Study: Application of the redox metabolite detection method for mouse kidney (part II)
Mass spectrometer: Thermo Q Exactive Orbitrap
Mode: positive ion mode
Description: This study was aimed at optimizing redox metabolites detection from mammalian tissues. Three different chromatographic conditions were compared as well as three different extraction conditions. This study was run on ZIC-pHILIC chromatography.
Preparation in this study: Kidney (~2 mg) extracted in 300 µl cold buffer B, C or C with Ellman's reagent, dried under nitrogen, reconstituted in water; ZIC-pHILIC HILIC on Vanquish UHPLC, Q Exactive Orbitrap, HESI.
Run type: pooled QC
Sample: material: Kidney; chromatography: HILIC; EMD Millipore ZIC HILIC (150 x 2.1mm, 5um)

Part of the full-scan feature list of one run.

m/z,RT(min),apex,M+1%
473.178,6.18,2.0e6,23
150.058,6.23,2.0e7,6
205.097,6.23,1.0e7,12
133.032,6.23,3.0e6,-
188.071,6.26,4.9e6,12
156.072,6.26,2.7e6,-
248.149,6.28,2.6e7,11
189.087,6.28,7.0e6,7
211.069,6.28,1.2e6,7
506.054,6.28,9.3e5,24
74.096,6.31,5.9e6,-
130.159,6.31,3.5e6,8
481.058,6.31,1.8e6,21
393.169,6.33,1.8e6,19
192.050,6.33,1.8e6,-
139.058,6.38,2.1e6,-
139.050,6.40,1.5e6,-
339.059,6.45,1.2e6,13
138.055,6.48,3.6e7,7
74.096,6.50,5.1e6,-
187.037,6.55,6.0e6,5
204.044,6.55,4.1e6,-
157.061,6.55,3.9e6,7
113.000,6.55,2.6e6,-
222.097,6.55,2.0e6,9
244.093,6.55,1.6e6,10
232.094,6.55,1.3e6,8
144.982,6.55,1.2e6,-
267.155,6.55,1.1e6,10
186.076,6.55,9.8e5,9
204.087,6.58,3.6e6,7
209.018,6.58,1.7e6,4
244.079,6.58,1.7e6,8
261.144,6.78,2.6e6,12
226.025,6.78,1.3e6,7
194.048,6.80,1.7e6,7
301.150,6.80,9.7e5,11
155.010,6.90,3.3e6,5
148.097,6.93,1.1e6,-
104.071,6.95,4.8e6,-
127.050,6.95,1.3e6,7
276.196,6.98,9.4e5,-
170.092,7.03,8.9e7,8
170.092,7.10,9.2e7,8
304.175,7.10,6.0e6,15
130.086,7.10,4.4e6,-
124.087,7.10,4.1e6,-
120.065,7.10,3.4e6,5
72.081,7.10,2.1e6,5
124.100,7.10,1.3e6,-
177.087,7.10,1.0e6,7
306.081,7.10,1.0e6,-
350.977,7.12,1.0e6,11
449.032,7.20,1.4e7,17
471.014,7.20,2.0e6,-
244.094,7.22,6.6e6,7
284.099,7.22,5.3e6,11
152.057,7.22,1.8e6,5
494.090,7.22,9.4e5,21
786.165,7.25,5.0e6,33
885.135,7.30,1.0e6,31
394.164,7.35,3.3e6,17
192.123,7.35,1.0e6,11
225.072,7.40,1.1e6,7
116.071,7.42,7.4e7,0
122.084,7.42,9.9e6,-
117.074,7.42,4.6e6,2
133.061,7.42,2.3e6,5
70.065,7.42,1.5e6,5
556.082,7.45,3.2e6,22
160.097,7.50,2.7e6,8
115.050,7.50,1.4e6,7
74.096,7.52,5.6e6,-
198.089,7.52,1.7e6,5
182.081,7.55,1.7e7,10
189.123,7.55,4.0e6,9
165.055,7.55,2.4e6,10
192.108,7.55,2.2e6,-
136.076,7.55,1.7e6,9
162.112,7.59,1.9e6,-
275.160,7.67,1.4e6,12
255.134,7.69,1.4e6,14
219.134,7.69,1.2e6,9
143.081,7.72,8.2e6,6
146.081,7.74,3.4e6,7
279.101,7.74,1.4e6,12
376.027,7.77,1.1e7,13
161.092,7.77,3.6e6,-
229.154,7.77,1.2e6,-
147.022,7.82,1.4e6,-
290.159,7.84,5.9e6,16
304.139,7.84,5.3e6,14
371.113,7.87,8.5e6,13
162.168,7.87,1.5e6,-
162.105,7.89,7.4e6,-
162.166,7.91,1.5e6,-
162.124,7.91,1.2e6,-
162.098,7.91,9.8e5,-
162.112,7.96,1.0e9,8
163.110,7.96,3.5e6,-
398.009,7.96,3.2e6,14
160.133,7.99,1.2e8,8
385.129,7.99,1.9e7,13
198.089,7.99,1.2e6,-
259.129,7.99,9.5e5,-
146.117,8.01,2.0e7,8
162.107,8.01,5.0e6,-
166.053,8.06,2.6e6,-
129.066,8.06,2.5e6,-
144.102,8.06,9.7e5,-
175.108,8.09,1.7e7,8
637.003,8.09,3.6e6,24
340.987,8.09,2.7e6,14
319.005,8.11,6.5e7,11
247.129,8.11,2.4e6,13
300.994,8.11,1.5e6,13
247.057,8.13,3.6e6,6
261.144,8.13,2.1e6,12
343.161,8.13,1.7e6,18
356.961,8.13,9.8e5,-
74.096,8.16,5.6e6,-
365.174,8.16,2.0e6,16
269.039,8.16,1.1e6,-
259.092,8.18,3.9e6,11
574.095,8.23,4.5e6,19
314.182,8.23,3.2e6,13
192.050,8.26,3.0e6,7
276.144,8.31,8.8e6,12
309.042,8.33,1.0e6,6
118.086,8.36,8.7e6,6
183.086,8.36,1.1e6,7
205.068,8.38,2.4e7,6
262.128,8.38,2.6e6,11
248.113,8.48,2.3e6,13
200.103,8.53,2.4e6,10
241.129,8.55,1.5e7,11
174.087,8.55,1.4e6,7
176.128,8.55,1.2e6,9
212.095,8.58,4.3e6,-
232.043,8.58,1.6e6,6
214.032,8.58,1.1e6,8
263.073,8.58,1.1e6,9
203.053,8.60,8.2e6,6
286.139,8.60,4.5e6,15
205.118,8.63,2.5e6,8
383.116,8.63,2.2e6,14
141.999,8.63,9.5e5,-
191.103,8.65,5.0e6,9
307.026,8.65,1.1e6,-
162.112,8.70,3.3e7,7
160.133,8.70,3.3e6,-
351.158,8.70,2.9e6,15
132.077,8.73,9.4e7,-
441.163,8.73,3.8e7,20
120.066,8.73,1.2e7,5
355.068,8.73,2.6e6,11
391.102,8.73,1.0e6,-
156.077,8.75,7.0e7,7
165.088,8.75,5.1e6,-
110.071,8.75,2.1e6,12
198.097,8.75,1.7e6,6
102.055,8.75,9.4e5,-
132.066,8.78,6.3e6,7
74.096,8.78,5.8e6,-
666.132,8.80,4.0e6,27
280.092,8.83,1.4e7,8
306.154,8.83,2.7e6,20
296.066,8.83,2.0e6,-
336.087,8.85,4.1e6,-
132.071,8.85,3.4e6,-
263.146,8.85,2.3e6,13
132.069,8.85,1.4e6,-
344.147,8.85,1.1e6,-
132.085,8.85,9.4e5,-
90.055,8.87,2.1e7,-
132.071,8.87,4.5e6,-
362.083,8.87,4.0e6,-
537.195,8.87,1.1e6,-
258.121,8.90,6.8e6,-
487.198,8.90,2.3e6,-
446.159,8.90,2.2e6,-
361.087,8.90,1.1e6,-
258.159,8.90,1.1e6,-
132.077,8.92,5.7e8,4
90.055,8.92,2.3e7,-
516.216,8.92,4.4e6,24
162.112,8.92,4.3e6,-
284.106,8.92,4.2e6,-
262.102,8.92,3.4e6,-
283.109,8.92,1.1e6,-
389.179,8.95,2.2e7,12
133.074,8.95,5.3e6,9
247.128,8.95,2.8e6,-
258.063,8.95,9.9e5,-
114.066,8.97,3.2e6,-
515.213,9.00,2.3e7,-
230.095,9.00,2.1e7,-
125.000,9.00,5.9e6,-
132.117,9.00,1.2e6,-
258.110,9.02,2.8e9,9
104.107,9.02,9.6e6,-
442.128,9.02,4.5e6,16
98.984,9.02,1.8e6,-
441.131,9.02,1.3e6,-
370.052,9.02,1.2e6,-
215.070,9.02,9.5e5,-
184.073,9.04,3.9e6,-
695.133,9.04,2.1e6,-
71.073,9.04,1.6e6,-
258.098,9.07,1.9e7,-
259.107,9.07,8.4e6,-
258.091,9.07,7.7e6,-
605.173,9.07,4.1e6,31
258.132,9.07,3.5e6,-
231.098,9.07,1.9e6,-
304.150,9.07,1.8e6,-
348.070,9.09,1.7e8,10
258.223,9.09,2.8e6,-
129.066,9.09,2.8e6,-
723.114,9.09,1.5e6,-
232.091,9.09,1.4e6,-
136.061,9.12,3.0e6,-
598.099,9.12,1.7e6,-
130.050,9.14,2.4e7,-
143.048,9.14,3.1e6,-
348.048,9.14,1.1e6,-
126.022,9.16,1.9e8,0
251.036,9.16,2.3e7,5
177.039,9.16,8.2e6,7
501.066,9.16,3.0e6,-
376.051,9.16,2.8e6,-
141.018,9.16,1.8e6,-
127.021,9.16,1.7e6,-
194.066,9.16,1.4e6,-
170.058,9.19,2.2e6,-
626.080,9.19,1.9e6,-
127.025,9.21,4.1e6,-
147.082,9.21,1.0e6,-
520.084,9.21,1.0e6,-
147.070,9.21,9.3e5,-
162.112,9.24,2.1e7,-
110.027,9.24,4.1e6,-
148.004,9.24,2.6e6,-
229.118,9.24,1.9e6,-
170.092,9.24,1.4e6,-
789.132,9.24,1.2e6,30
398.033,9.24,1.1e6,-
73.789,9.24,1.1e6,-
523.048,9.24,9.4e5,-
73.789,9.26,1.8e6,-
345.078,9.26,1.0e6,-
147.076,9.28,2.1e8,6
130.050,9.28,1.0e8,5
84.044,9.28,4.5e6,6
148.073,9.28,1.5e6,-
101.071,9.28,1.1e6,-
664.116,9.31,5.5e7,24
332.561,9.31,5.0e7,26
123.055,9.31,5.9e6,7
148.060,9.31,3.2e6,-
542.068,9.31,2.3e6,16
73.790,9.31,1.9e6,-
133.061,9.31,1.8e6,-
174.040,9.31,1.1e6,-
146.092,9.33,2.6e6,-
147.084,9.36,1.1e6,-
190.119,9.38,3.0e6,8
189.123,9.38,1.7e6,13
261.144,9.38,1.5e6,10
337.079,9.38,1.5e6,-
333.086,9.41,2.3e7,12
233.113,9.43,3.9e6,9
360.141,9.46,1.3e6,15
269.113,9.48,1.1e6,16
156.077,9.51,3.7e6,8
148.060,9.53,5.5e7,-
219.097,9.53,2.2e6,9
90.055,9.56,3.1e6,-
355.068,9.58,3.3e6,12
263.123,9.58,1.3e6,-
345.127,9.58,1.3e6,12
384.115,9.58,9.4e5,16
227.114,9.60,1.0e7,11
84.044,9.60,3.2e6,-
323.145,9.60,2.7e6,14
298.176,9.60,1.6e6,14
104.071,9.63,4.1e6,4
170.042,9.63,1.2e6,-
148.066,9.63,1.0e6,-
212.095,9.65,5.5e6,9
332.145,9.65,3.0e6,13
148.054,9.65,1.7e6,-
76.039,9.68,5.5e6,-
238.045,9.68,3.8e6,7
102.055,9.68,3.4e6,5
106.050,9.68,1.9e6,-
371.058,9.68,1.0e6,-
148.060,9.70,2.4e8,6
130.050,9.70,4.4e7,-
453.101,9.70,1.2e6,13
74.096,9.73,6.5e6,-
309.129,9.73,2.5e6,13
149.057,9.73,9.4e5,-
118.061,9.75,6.8e7,3
216.063,9.75,4.3e7,6
431.119,9.75,3.0e6,15
425.044,9.75,1.8e6,-
139.123,9.78,1.0e6,-
198.052,9.80,2.3e6,9
399.144,9.83,2.1e7,16
399.129,9.83,7.4e6,10
560.079,9.83,5.4e6,20
301.127,9.83,4.8e6,11
688.136,9.83,1.7e6,26
965.101,9.83,1.2e6,56
184.073,9.85,5.4e8,5
505.069,9.85,2.6e7,19
367.139,9.85,1.9e7,11
206.055,9.85,2.4e6,-
185.070,9.85,1.7e6,-
125.000,9.85,1.4e6,-
527.052,9.85,1.1e6,19
134.045,9.90,1.9e7,5
262.050,9.90,1.3e7,3
162.076,9.90,1.9e6,-
116.034,9.90,1.7e6,-
184.062,9.90,1.6e6,-
88.039,9.90,1.6e6,-
389.239,9.90,9.5e5,19
448.048,9.92,3.7e6,17
98.984,9.92,1.5e6,-
184.060,9.92,1.1e6,-
378.069,9.92,1.0e6,-
173.021,9.97,1.3e7,3
176.103,9.97,5.9e6,7
159.076,9.97,2.8e6,8
306.058,9.97,2.4e6,7
195.003,9.97,1.5e6,-
259.140,9.97,1.1e6,-
428.037,10.00,1.3e7,11
333.140,10.00,1.8e6,16
178.071,10.07,1.8e6,-
275.052,10.07,1.2e6,-
325.043,10.10,6.1e6,10
335.064,10.10,2.8e6,13
245.113,10.10,1.6e6,11
249.063,10.10,1.1e6,-
212.043,10.10,1.0e6,-
276.119,10.14,4.0e7,10
608.089,10.14,6.1e6,18
300.084,10.14,2.6e6,11
204.087,10.14,2.0e6,-
270.100,10.14,1.3e6,-
298.052,10.14,1.0e6,7
315.058,10.14,1.0e6,-
205.082,10.18,2.2e7,8
489.115,10.18,1.4e7,16
272.160,10.18,1.8e6,14
166.071,10.21,6.7e6,5
319.125,10.21,2.0e6,13
176.066,10.21,1.8e6,6
273.119,10.21,1.4e6,11
353.112,10.25,1.9e6,12
462.129,10.28,5.9e6,18
255.064,10.28,1.5e6,6
341.107,10.28,1.3e6,11
261.144,10.32,2.3e6,11
244.093,10.32,1.3e6,11
262.103,10.32,9.7e5,10
285.155,10.36,1.1e6,14
349.054,10.39,1.4e7,10
241.031,10.39,4.8e6,6
137.046,10.39,2.4e6,5
371.036,10.39,2.1e6,10
233.149,10.39,1.1e6,11
283.140,10.39,1.1e6,12
234.108,10.43,3.3e6,9
235.092,10.43,1.5e6,9
277.139,10.43,1.4e6,14
431.166,10.43,1.2e6,20
289.150,10.43,1.1e6,12
490.074,10.47,1.5e6,15
284.079,10.50,1.3e6,18
305.027,10.54,1.3e6,5
142.026,10.57,1.7e7,2
262.139,10.57,6.4e6,10
283.045,10.57,5.1e6,4
164.008,10.57,1.7e6,-
424.064,10.57,1.2e6,7
338.076,10.68,5.7e6,9
314.074,10.68,4.3e6,9
335.135,10.68,1.1e6,15
276.155,10.79,1.8e6,12
268.102,10.79,1.4e6,11
249.144,10.79,1.1e6,12
223.075,10.79,1.0e6,8
290.134,10.83,1.0e7,11
219.134,10.83,5.1e6,9
104.107,10.86,6.4e6,-
247.140,10.86,2.4e6,10
